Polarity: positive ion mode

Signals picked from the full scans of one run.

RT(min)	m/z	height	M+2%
0.04	186.956	2.1e1	-
0.07	135.950	8.1e0	-
0.08	128.950	3.1e1	-
0.08	117.938	1.6e1	-
0.11	139.966	1.3e1	-
0.14	130.968	2.2e1	-
0.14	143.962	1.7e1	-
0.14	156.006	1.0e1	-
0.16	186.964	1.4e1	-
0.23	130.972	3.1e1	-
0.24	118.948	1.0e1	-
0.26	143.962	2.3e1	-
0.28	128.949	2.1e1	-
0.29	142.964	1.2e1	-
0.33	135.947	1.3e1	-
0.34	114.973	8.1e0	-
0.36	130.967	2.4e1	-
0.36	182.980	1.0e1	-
0.38	135.949	1.3e1	-
0.40	186.960	1.7e1	-
0.41	102.095	1.8e1	-
0.41	186.955	1.4e1	-
0.51	158.965	4.5e1	-
0.52	186.965	1.8e1	-
0.52	149.958	8.1e0	-
0.54	118.945	1.4e1	-
0.57	118.942	1.0e1	-
0.59	142.963	1.1e1	-
0.63	139.964	1.3e1	-
0.63	117.935	1.2e1	-
0.63	130.970	2.4e1	-
0.68	146.169	2.1e1	-
0.70	416.864	4.7e1	-
0.70	442.879	4.6e1	-
0.70	583.896	3.6e1	-
0.70	171.070	2.9e1	-
0.70	417.872	2.7e1	-
0.71	498.904	5.5e1	-
0.71	123.044	5.0e1	-
0.71	215.918	4.5e1	-
0.71	497.905	4.3e1	-
0.71	110.268	4.1e1	-
0.71	870.824	4.0e1	-
0.71	582.882	3.9e1	-
0.71	242.001	3.9e1	-
0.71	585.894	3.6e1	-
0.71	483.858	3.4e1	-
0.71	263.936	3.0e1	-
0.71	367.879	2.8e1	-
0.71	105.007	2.5e1	-
0.71	297.944	2.4e1	-
0.71	149.956	2.3e1	-
0.72	496.911	5.3e1	-
0.72	226.990	4.9e1	-
0.72	584.889	4.7e1	-
0.72	127.025	4.5e1	-
0.72	785.814	4.0e1	-
0.72	615.852	3.8e1	-
0.72	327.902	3.8e1	-
0.72	117.947	2.9e1	-
0.72	787.800	2.7e1	-
0.72	232.926	2.4e1	-
0.72	110.312	1.6e1	-
0.72	124.045	1.4e1	-
0.72	149.049	1.0e1	-
0.73	100.029	5.1e1	-
0.73	147.054	4.3e1	-
0.73	301.900	4.2e1	-
0.73	153.035	2.6e1	-
0.74	189.099	4.1e1	-
0.74	133.001	2.8e1	-
0.74	172.068	2.1e1	-
0.74	267.931	1.8e1	-
0.80	770.590	3.9e1	-
0.84	336.955	4.3e1	-
0.85	448.762	2.5e1	-
0.87	203.059	4.7e1	-
0.87	177.066	4.4e1	-
0.87	118.090	3.3e1	-
0.87	221.029	2.6e1	-
0.88	252.980	5.5e1	-
0.88	543.138	4.1e1	-
0.91	193.073	4.2e1	-
0.91	351.076	2.8e1	-
0.92	247.048	5.5e1	-
0.92	514.127	5.2e1	-
0.92	109.032	4.5e1	-
0.92	115.042	3.8e1	-
0.92	713.177	1.9e1	-
0.93	146.093	4.1e1	-
0.93	1751.542	3.5e1	-
0.93	1407.916	3.3e1	-
0.93	360.146	3.3e1	-
0.93	673.166	2.7e1	-
0.93	106.053	2.7e1	-
0.93	679.207	2.7e1	-
0.94	448.169	5.0e1	-
0.94	739.147	5.0e1	-
0.94	576.098	5.0e1	-
0.94	613.152	4.5e1	-
0.94	1067.295	4.1e1	-
0.94	1579.979	3.9e1	-
0.94	264.023	3.9e1	-
0.94	558.085	3.2e1	-
0.95	381.553	5.5e1	-
0.95	396.044	4.4e1	-
0.95	354.109	2.6e1	-
0.96	455.010	5.0e1	-
0.96	1239.173	4.8e1	-
0.96	185.010	4.2e1	-
0.96	1202.229	3.6e1	-
0.97	799.133	5.5e1	-
0.97	585.106	4.5e1	-
0.98	227.018	2.2e1	-
0.98	143.037	1.9e1	-
0.98	567.054	1.0e1	-
0.99	897.066	3.0e1	-
0.99	457.011	2.6e1	-
0.99	624.081	2.0e1	-
1.00	1315.149	1.0e1	-
1.01	219.029	2.6e1	-
1.01	174.896	2.4e1	-
1.01	995.052	2.2e1	-
1.01	278.037	1.7e1	-
1.01	495.021	3.2e1	-
1.01	899.054	1.5e1	-
1.03	127.040	3.5e1	-
1.04	738.156	3.8e1	-
1.04	499.114	3.1e1	-
1.04	837.108	2.9e1	-
1.04	775.143	2.1e1	-
1.04	448.169	1.9e1	-
1.05	457.003	2.1e1	-
1.05	839.130	1.4e1	-
1.05	106.052	1.1e1	-
1.05	441.028	1.0e1	-
1.05	838.122	9.1e0	-
1.06	396.034	4.8e1	-
1.06	553.057	2.6e1	-
1.06	279.046	2.1e1	-
1.07	805.171	1.8e1	-
1.07	518.996	2.0e1	-
1.07	494.011	1.7e1	-
1.08	184.074	1.4e1	-
1.09	396.041	2.6e1	-
1.09	530.062	9.3e0	-
1.10	163.063	1.2e1	-
1.12	189.037	2.4e1	-
1.12	141.963	2.1e1	-
1.12	368.009	2.0e1	-
1.13	306.012	1.3e1	-
1.14	293.010	9.1e0	-
1.15	393.985	1.8e1	-
1.15	219.025	1.4e1	-
1.15	104.070	8.1e0	-
1.16	109.025	7.1e0	-
1.17	134.047	2.7e1	-
1.17	275.992	2.2e1	-
1.17	519.010	1.1e1	-
1.17	161.053	9.6e0	-
1.20	141.961	2.6e1	-
1.20	476.163	2.0e1	-
1.21	102.057	1.6e1	-
1.21	105.111	1.2e1	-
1.21	113.036	1.1e1	-
1.22	129.019	3.3e1	-
1.22	143.036	1.6e1	-
1.22	490.174	1.3e1	-
1.23	230.995	3.7e1	-
1.23	277.027	2.8e1	-
1.23	603.086	7.9e0	-
1.23	275.997	2.7e1	-
1.24	123.058	1.5e1	-
1.24	111.008	1.2e1	-
1.24	305.144	8.0e0	-
1.27	451.997	9.8e0	-
1.27	739.151	8.1e0	-
1.28	127.045	2.3e1	-
1.29	265.015	1.5e1	-
1.29	157.016	3.0e1	-
1.29	120.069	9.1e0	-
1.30	141.959	2.2e1	-
1.31	136.065	2.4e1	-
1.31	128.033	1.0e1	-
1.31	102.089	9.1e0	-
1.31	407.988	7.1e0	-
1.32	189.039	2.6e1	-
1.32	134.051	1.7e1	-
1.33	261.051	2.7e1	-
1.34	124.041	3.7e1	-
1.34	127.041	2.8e1	-
1.34	115.041	2.1e1	-
1.34	139.009	3.3e1	-
1.34	338.101	2.9e1	-
1.35	589.071	1.7e1	-
1.35	495.021	1.5e1	-
1.36	113.967	1.8e1	-
1.37	102.056	1.5e1	-
1.37	187.015	8.1e0	-
1.37	143.959	8.1e0	-
1.38	263.017	5.1e1	-
1.38	426.006	1.2e1	-
1.39	130.049	3.7e1	-
1.39	130.975	1.3e1	-
1.39	303.981	1.0e1	-
1.40	158.967	1.2e1	-
1.42	104.058	3.4e1	-
1.43	102.060	9.4e0	-
1.43	259.963	9.2e0	-
1.44	335.954	1.2e1	-
1.44	186.008	8.1e0	-
1.45	263.020	2.6e1	-
1.45	147.078	1.9e1	-
1.45	143.968	1.3e1	-
1.45	348.065	1.3e1	-
1.47	148.061	4.1e1	-
1.47	155.005	1.1e1	-
1.48	308.094	2.8e1	-
1.48	201.957	1.8e1	-
1.49	405.985	4.2e1	-
1.49	426.017	1.2e1	-
1.49	123.008	9.4e0	-
1.50	143.036	5.5e1	-
1.50	125.025	4.3e1	-
1.50	664.112	2.0e1	-
1.50	452.991	1.8e1	-
1.50	134.049	1.7e1	-
1.50	542.076	9.1e0	-
1.50	305.989	7.9e0	-
1.51	449.976	4.7e1	-
1.51	450.985	3.6e1	-
1.51	141.021	3.0e1	-
1.51	157.015	5.4e1	-
1.51	147.030	4.5e1	-
1.51	588.055	2.4e1	-
1.51	245.082	1.3e1	-
1.51	441.992	1.0e1	-
1.52	442.979	1.7e1	-
1.56	229.162	4.9e1	-
1.56	201.967	2.2e1	-
1.56	127.043	2.0e1	-
1.56	338.095	3.4e1	-
1.56	147.032	1.3e1	-
1.57	120.076	8.0e0	-
1.59	153.041	1.1e1	-
1.59	116.075	8.1e0	-
1.60	102.093	1.8e1	-
1.60	147.082	1.2e1	-
1.60	130.977	1.2e1	-
1.62	346.126	8.1e0	-
1.62	113.967	2.1e1	-
1.62	131.055	8.1e0	-
1.64	229.155	1.8e1	-
1.65	275.995	1.8e1	-
1.66	127.046	1.7e1	-
1.66	322.091	1.6e1	-
1.66	143.956	1.5e1	-
1.66	169.017	1.3e1	-
1.66	102.058	1.0e1	-
1.70	182.086	3.4e1	-
1.70	185.007	8.1e0	-
1.73	145.953	7.2e0	-
1.81	696.084	3.9e1	-
1.81	385.089	3.7e1	-
1.81	190.071	3.0e1	-
1.81	158.965	2.7e1	-
1.82	290.577	1.8e1	-
1.82	172.065	1.5e1	-
1.83	316.003	1.3e1	-
1.84	184.081	7.1e0	-
1.84	114.043	2.4e1	-
1.84	420.191	1.5e1	-
1.85	169.018	2.1e1	-
1.87	102.092	1.7e1	-
1.87	205.118	1.5e1	-
1.88	147.048	5.0e1	-
1.88	524.196	2.8e1	-
1.88	148.060	2.0e1	-
1.88	102.025	9.1e0	-
1.88	448.183	8.1e0	-
1.88	129.020	8.1e0	-
1.89	166.062	5.2e1	-
1.89	290.984	2.8e1	-
1.89	113.966	2.8e1	-
1.91	247.131	2.2e1	-
1.93	128.959	1.7e1	-
1.93	188.059	1.6e1	-
1.93	154.999	1.3e1	-
1.94	169.015	5.3e1	-
1.95	158.965	2.5e1	-
1.95	152.055	1.6e1	-
1.95	102.096	1.2e1	-
1.96	116.070	1.2e1	-
1.97	449.214	1.9e1	-
1.98	411.011	2.5e1	-
1.98	633.166	2.0e1	-
2.00	148.064	9.0e0	-
2.00	182.079	9.1e0	-
2.01	113.966	3.2e1	-
2.02	233.154	4.0e1	-
2.04	133.108	5.2e1	-
2.04	116.072	4.2e1	-
2.04	474.213	2.0e1	-
2.05	128.954	2.1e1	-
2.08	239.101	1.9e1	-
2.09	114.973	1.0e1	-
2.10	148.061	9.8e0	-
2.11	241.157	3.6e1	-
2.13	186.960	1.3e1	-
2.15	130.972	2.5e1	-
2.15	128.961	2.0e1	-
2.16	478.115	2.6e1	-
2.16	230.162	1.5e1	-
2.16	348.074	7.1e0	-
2.17	102.095	2.2e1	-
2.18	114.972	1.0e1	-
2.19	128.954	2.4e1	-
2.19	186.963	1.9e1	-
2.21	221.092	1.5e1	-
2.22	102.092	1.5e1	-
2.23	186.960	2.0e1	-
2.23	150.057	1.9e1	-
2.25	201.132	1.6e1	-
2.27	351.106	5.0e1	-
2.27	111.017	1.0e1	-
2.27	313.154	7.1e0	-
2.27	268.109	2.9e1	-
2.28	130.972	2.7e1	-
2.29	102.095	2.0e1	-
2.29	109.029	1.3e1	-
2.30	538.124	3.6e1	-
2.30	141.054	1.1e1	-
2.30	140.052	9.1e0	-
2.31	388.216	2.7e1	-
2.32	189.123	5.2e1	-
2.33	182.972	1.5e1	-
2.34	331.197	1.5e1	-
2.35	113.967	5.1e1	-
2.35	157.995	7.1e0	-
2.36	158.965	5.0e1	-
2.37	111.022	1.4e1	-
2.37	145.926	8.1e0	-
2.38	128.955	2.6e1	-
2.38	185.012	8.1e0	-
2.39	217.156	5.2e1	-
2.39	130.968	2.8e1	-
2.40	350.097	3.3e1	-
2.40	155.009	1.1e1	-
2.40	352.110	7.1e0	-
2.42	321.099	5.6e1	-
2.42	305.126	4.8e1	-
2.42	111.981	8.9e0	-
2.43	143.957	7.1e0	-
2.44	149.957	8.1e0	-
2.44	102.091	1.7e1	-
2.44	112.964	1.3e1	-
2.45	100.507	8.1e0	-
2.48	158.008	1.0e1	-
2.49	443.157	1.5e1	-
2.49	116.072	2.5e1	-
2.49	155.004	1.9e1	-
2.50	158.967	4.7e1	-
2.55	103.055	2.2e1	-
2.55	131.052	4.7e1	-
2.57	102.094	1.7e1	-
2.58	338.107	3.0e1	-
2.58	128.958	2.9e1	-
2.59	434.165	5.3e1	-
2.59	745.372	2.5e1	-
2.59	155.006	1.9e1	-
2.59	111.020	1.4e1	-
2.60	452.169	1.8e1	-
2.60	746.362	1.3e1	-
2.61	201.010	1.2e1	-
2.61	221.087	9.1e0	-
2.61	139.029	8.1e0	-
2.62	149.952	7.1e0	-
2.64	155.034	3.4e1	-
2.64	422.151	1.2e1	-
2.65	132.103	1.7e1	-
2.65	370.995	1.4e1	-
2.65	117.105	1.0e1	-
2.66	102.096	1.8e1	-
2.68	155.000	2.1e1	-
2.68	186.964	1.3e1	-
2.70	422.170	2.0e1	-
2.70	493.143	1.0e1	-
2.71	202.106	3.7e1	-
2.71	184.096	1.6e1	-
2.71	143.966	8.1e0	-
2.71	315.090	8.1e0	-
2.72	404.163	4.9e1	-
2.72	111.017	1.4e1	-
2.73	173.132	2.6e1	-
2.73	145.929	9.1e0	-
2.74	100.512	7.1e0	-
2.76	128.955	2.7e1	-
2.76	171.033	2.6e1	-
2.76	212.101	1.1e1	-
2.77	116.074	1.0e1	-
